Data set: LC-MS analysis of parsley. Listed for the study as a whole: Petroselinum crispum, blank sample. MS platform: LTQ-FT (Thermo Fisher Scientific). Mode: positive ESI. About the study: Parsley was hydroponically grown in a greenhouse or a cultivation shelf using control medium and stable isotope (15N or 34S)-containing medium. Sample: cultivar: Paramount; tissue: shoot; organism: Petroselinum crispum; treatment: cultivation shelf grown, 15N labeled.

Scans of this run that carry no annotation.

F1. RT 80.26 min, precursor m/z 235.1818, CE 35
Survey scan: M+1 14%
strong (>30%): 105.0281 122.9956

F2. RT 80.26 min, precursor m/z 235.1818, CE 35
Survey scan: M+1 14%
strong (>30%): 104.9712 105.9822 122.9842 123.9957
weak (<5%): 166.0181

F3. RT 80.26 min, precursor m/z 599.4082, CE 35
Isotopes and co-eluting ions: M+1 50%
strong (>30%): 221.0912 507.4210 581.5245
medium (5-30%): 203.1966 208.9233 223.0457 233.1562 246.9261 261.2536 287.3134 299.2861 311.2835 313.2386 363.1638 365.2785 377.3050 387.2252 391.4597 419.3874 427.4558 431.4482 489.5159 525.2963 563.3126 580.9026
weak (<5%): 181.1950 197.1610 207.1506 251.1837 269.1707 281.2601 327.4066 373.4469 415.2811 519.3230 543.5584

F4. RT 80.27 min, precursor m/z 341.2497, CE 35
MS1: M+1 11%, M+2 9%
strong (>30%): 323.2238
medium (5-30%): 247.2972
weak (<5%): 109.0634 121.0560 135.0421 149.0707 161.0407 231.2066 299.2283 305.2948

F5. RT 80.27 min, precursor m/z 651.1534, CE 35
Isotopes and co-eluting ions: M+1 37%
strong (>30%): 271.0687 519.1719
weak (<5%): 403.2007 433.2040 475.2855 565.2316 632.3735 633.3100

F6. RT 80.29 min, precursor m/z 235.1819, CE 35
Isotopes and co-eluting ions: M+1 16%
strong (>30%): 104.9676 122.9880

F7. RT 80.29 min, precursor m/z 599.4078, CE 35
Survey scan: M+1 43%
strong (>30%): 221.1658 507.4422 581.4651
medium (5-30%): 203.1780 207.1923 223.2261 233.1669 247.1055 251.1633 263.2777 273.2849 287.3229 299.3331 365.2742 373.4401 377.4174 387.4091 391.4292 413.3189 415.4618 419.3658 427.5037 431.3591 441.3749 525.3486 543.4420 563.6037 580.6790 582.3249
weak (<5%): 181.0016 249.1605 261.1754 313.2802 335.3455 539.2934 562.9494

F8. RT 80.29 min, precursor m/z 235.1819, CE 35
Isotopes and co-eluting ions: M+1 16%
strong (>30%): 104.9932 106.0480 122.9844 124.0034
medium (5-30%): 166.1081

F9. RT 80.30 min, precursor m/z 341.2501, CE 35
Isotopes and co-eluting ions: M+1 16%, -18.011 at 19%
strong (>30%): 323.2311
medium (5-30%): 247.2245
weak (<5%): 109.0976 121.0222 135.0760 149.1130 161.0531 217.2211 231.0527 305.2116

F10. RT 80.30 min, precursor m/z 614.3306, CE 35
strong (>30%): 595.4606 596.4291
medium (5-30%): 227.2136 247.1665 297.1128 309.2597 355.9968 365.2556 379.3198 381.1259 396.2663 398.3854 415.4171 420.3141 423.4039 441.0917 466.8824 471.6841 479.3804 485.5079 487.2945 509.5466 540.2575 541.1329 553.3989 554.2776 555.6125 557.4924 559.3812 567.5807 568.7409 577.1533 579.5029 585.5843 586.5903 597.2892

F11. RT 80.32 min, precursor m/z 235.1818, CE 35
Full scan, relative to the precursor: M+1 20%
strong (>30%): 104.9778 123.0044

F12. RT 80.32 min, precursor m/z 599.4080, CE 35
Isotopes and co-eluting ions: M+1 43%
strong (>30%): 221.1451 507.3929 581.4479
medium (5-30%): 181.1463 203.2122 207.1958 209.1012 211.0699 223.1947 233.2226 237.2187 247.1589 273.2106 281.1786 299.3167 313.3331 331.3017 339.2166 359.3063 364.3135 365.3281 377.2416 387.4152 391.3163 413.3575 419.2843 427.3702 441.4202 453.4512 493.3617 525.4654 543.2847 545.6078 563.5234 571.2657 580.4068

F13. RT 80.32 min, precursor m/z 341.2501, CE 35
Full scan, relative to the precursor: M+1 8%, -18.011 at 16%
strong (>30%): 323.2495
weak (<5%): 121.0089 135.0457 161.1161 217.2375 231.0847

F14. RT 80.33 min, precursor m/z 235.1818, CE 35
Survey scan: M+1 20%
strong (>30%): 104.9813 106.0959 122.9898 123.9820
medium (5-30%): 166.0910

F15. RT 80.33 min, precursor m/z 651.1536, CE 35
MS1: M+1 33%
strong (>30%): 271.1395 519.1674
medium (5-30%): 433.1010 565.2285 633.4792
weak (<5%): 403.1983 475.2141 615.2568 632.4584

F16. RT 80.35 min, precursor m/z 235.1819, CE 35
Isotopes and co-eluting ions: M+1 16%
strong (>30%): 104.9739 122.9717

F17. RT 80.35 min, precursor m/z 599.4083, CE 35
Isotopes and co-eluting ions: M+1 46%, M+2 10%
strong (>30%): 221.1722 507.5125 581.4673
medium (5-30%): 181.1945 209.1440 223.1070 233.0801 235.0394 237.1607 247.2640 261.2537 265.1526 281.2841 287.3082 299.2203 305.2831 327.2650 331.0231 339.3839 364.2660 365.3972 377.4095 387.3558 391.3151 399.3180 419.3181 431.5127 441.4072 489.3851 506.8681 541.1965 543.6073 553.2757 563.5128 580.7424 582.2826

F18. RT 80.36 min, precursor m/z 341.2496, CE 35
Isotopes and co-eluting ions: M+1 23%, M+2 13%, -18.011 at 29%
strong (>30%): 323.2766
weak (<5%): 109.0273 121.0464 135.0871 146.9952 160.9986 217.1602 245.2039 247.2750 305.3146

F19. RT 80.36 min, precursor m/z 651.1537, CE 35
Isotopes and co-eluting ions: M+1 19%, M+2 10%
strong (>30%): 271.1192 519.1749
medium (5-30%): 433.0275 565.1974 632.7153 633.6750
weak (<5%): 606.6428

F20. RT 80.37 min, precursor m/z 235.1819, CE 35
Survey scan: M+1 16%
strong (>30%): 105.0052 105.9579 123.0014 123.9950
medium (5-30%): 166.0181

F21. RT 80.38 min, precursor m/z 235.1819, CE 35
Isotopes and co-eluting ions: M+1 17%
strong (>30%): 104.9879 122.9962

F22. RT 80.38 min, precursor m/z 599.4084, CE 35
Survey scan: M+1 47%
strong (>30%): 221.2109 507.4444 581.4676
medium (5-30%): 180.9608 203.0858 207.1015 209.0895 233.1817 247.2581 265.3022 299.3134 325.3463 339.1983 364.3688 365.3311 373.3364 377.3535 387.3689 391.3539 401.4117 419.3923 427.4171 431.3203 441.2518 453.3207 493.4441 505.4608 553.2509 563.5356 580.7222 582.6057
weak (<5%): 211.1839 261.2098 271.1338 285.2546 291.1683

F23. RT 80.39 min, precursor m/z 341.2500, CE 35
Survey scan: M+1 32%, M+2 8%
strong (>30%): 323.2608
weak (<5%): 121.0723 135.1581 146.9831 149.0615 247.2899 305.2570

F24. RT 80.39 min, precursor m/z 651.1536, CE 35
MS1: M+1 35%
strong (>30%): 271.0523 519.1552
medium (5-30%): 433.0964 565.1221
weak (<5%): 403.0658 475.2330 501.1609 632.4847 633.4797

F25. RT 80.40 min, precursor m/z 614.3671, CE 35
strong (>30%): 543.9664 555.5109 568.1345 595.4882 596.4333 597.3925
medium (5-30%): 249.1965 260.1164 268.0947 269.2906 295.0767 311.2362 321.0887 367.7253 368.3930 394.4504 425.3190 444.9836 451.2359 454.9848 484.7927 494.3033 511.4589 521.6598 523.3857 537.3250 547.4367 557.4384 560.5464 564.4457 569.4904 576.4752 577.6408 586.7013 600.5802 605.2304

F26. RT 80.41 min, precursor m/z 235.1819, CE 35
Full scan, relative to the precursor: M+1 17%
strong (>30%): 104.9774 122.9903

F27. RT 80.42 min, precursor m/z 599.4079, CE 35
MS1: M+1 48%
strong (>30%): 221.1304 507.4716 580.8860 581.6547
medium (5-30%): 197.2349 203.2251 207.0883 209.1960 211.2652 223.1563 233.2099 235.2096 247.1555 273.1652 275.3112 281.2222 287.3138 299.2347 313.2041 339.2913 359.3097 373.3875 377.3491 387.2468 391.3375 419.3484 427.4049 431.4666 441.2823 489.4911 525.5421 543.4414 553.4903 563.4770 582.6089
weak (<5%): 570.9075

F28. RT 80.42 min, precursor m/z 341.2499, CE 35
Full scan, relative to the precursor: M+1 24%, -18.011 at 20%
strong (>30%): 323.2534
medium (5-30%): 247.2459
weak (<5%): 121.0478 135.0611 147.0002 148.9859 161.1110 217.1570 231.1399 305.3712

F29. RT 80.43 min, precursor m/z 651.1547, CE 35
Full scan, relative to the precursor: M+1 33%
strong (>30%): 271.1537 519.2230
medium (5-30%): 565.1682 633.3761
weak (<5%): 433.1884 632.3886

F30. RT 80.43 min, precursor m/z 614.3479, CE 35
strong (>30%): 595.5687 596.3443
medium (5-30%): 195.2225 262.9431 266.9562 272.0665 328.0891 357.3362 367.8534 375.3701 401.4270 403.4340 419.0082 420.0958 433.4443 452.8862 466.3720 469.3986 496.4470 499.4699 521.5593 524.6545 525.3865 533.3156 539.9332 549.6267 551.7211 554.3102 568.5458 570.5896 571.4889 577.4583 579.8243 581.7835 597.4090 605.8248

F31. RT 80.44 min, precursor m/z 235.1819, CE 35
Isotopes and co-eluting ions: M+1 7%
strong (>30%): 104.9549 122.9690
weak (<5%): 179.1347

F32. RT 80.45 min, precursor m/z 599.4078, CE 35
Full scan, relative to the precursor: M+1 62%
strong (>30%): 221.1028 507.3804 581.4556
medium (5-30%): 209.2306 211.2509 233.1737 237.1848 247.2679 251.2831 281.2677 319.2848 335.2247 347.2631 361.2606 365.3819 373.3130 377.3396 391.4440 415.2805 419.4088 427.2204 431.4385 453.4907 481.7252 525.6399 539.3881 541.2807 553.3544 563.5669 580.4162 582.5050
weak (<5%): 223.2258 359.1774 364.3229 441.4201 443.3213

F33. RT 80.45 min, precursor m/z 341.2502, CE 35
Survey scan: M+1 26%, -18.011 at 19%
strong (>30%): 323.3502
weak (<5%): 109.0815 121.0850 135.0843 146.9843 149.1387 217.1155 245.2371 299.2390 305.2594

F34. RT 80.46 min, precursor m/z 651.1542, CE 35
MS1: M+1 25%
strong (>30%): 271.1681 519.2051
medium (5-30%): 632.6322
weak (<5%): 313.0751 433.0323 475.2467 565.0934 606.4078 633.5613

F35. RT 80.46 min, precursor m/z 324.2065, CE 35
strong (>30%): 268.1753
weak (<5%): 212.1688

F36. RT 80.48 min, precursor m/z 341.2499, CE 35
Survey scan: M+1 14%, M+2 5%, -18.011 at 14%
strong (>30%): 323.2218
weak (<5%): 109.0528 121.0870 135.0368 231.0684 245.2321 299.3439 305.3197

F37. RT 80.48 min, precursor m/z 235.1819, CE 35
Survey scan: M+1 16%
strong (>30%): 104.9971 123.0249
weak (<5%): 179.1281

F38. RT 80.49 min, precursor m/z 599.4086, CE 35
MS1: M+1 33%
strong (>30%): 221.1640 507.4411 581.3642
medium (5-30%): 178.8970 203.2281 209.1292 223.2346 225.2520 235.1650 263.2567 271.1855 281.2737 287.3413 293.1932 299.2198 311.2728 323.3726 347.2928 365.4036 373.3742 377.1779 391.4268 413.2383 419.3945 427.4356 489.4521 523.2170 543.5330 553.3201 563.4252 582.5889
weak (<5%): 207.0497 249.1396 333.3289 392.4448 441.3702

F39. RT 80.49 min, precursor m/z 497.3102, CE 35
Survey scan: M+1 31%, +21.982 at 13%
strong (>30%): 335.3738 443.3550 479.4660
medium (5-30%): 159.0781 173.1295 187.1710 261.2254 277.3158 315.3826 317.3351 327.2935 333.3388 351.3913 363.3835 369.3812 377.3784 387.3600 405.3187 461.3671 478.8224
weak (<5%): 176.9676 181.1058 183.1849 201.0351 235.2453 241.2644 253.2400 259.2503 273.2670 309.3083 349.3753 353.3549 359.3353 375.2773 393.3308 425.2785

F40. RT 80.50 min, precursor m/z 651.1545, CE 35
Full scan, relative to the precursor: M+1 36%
strong (>30%): 271.0870 519.2509
medium (5-30%): 433.2014 633.3278
weak (<5%): 403.2753 475.0805 565.1982
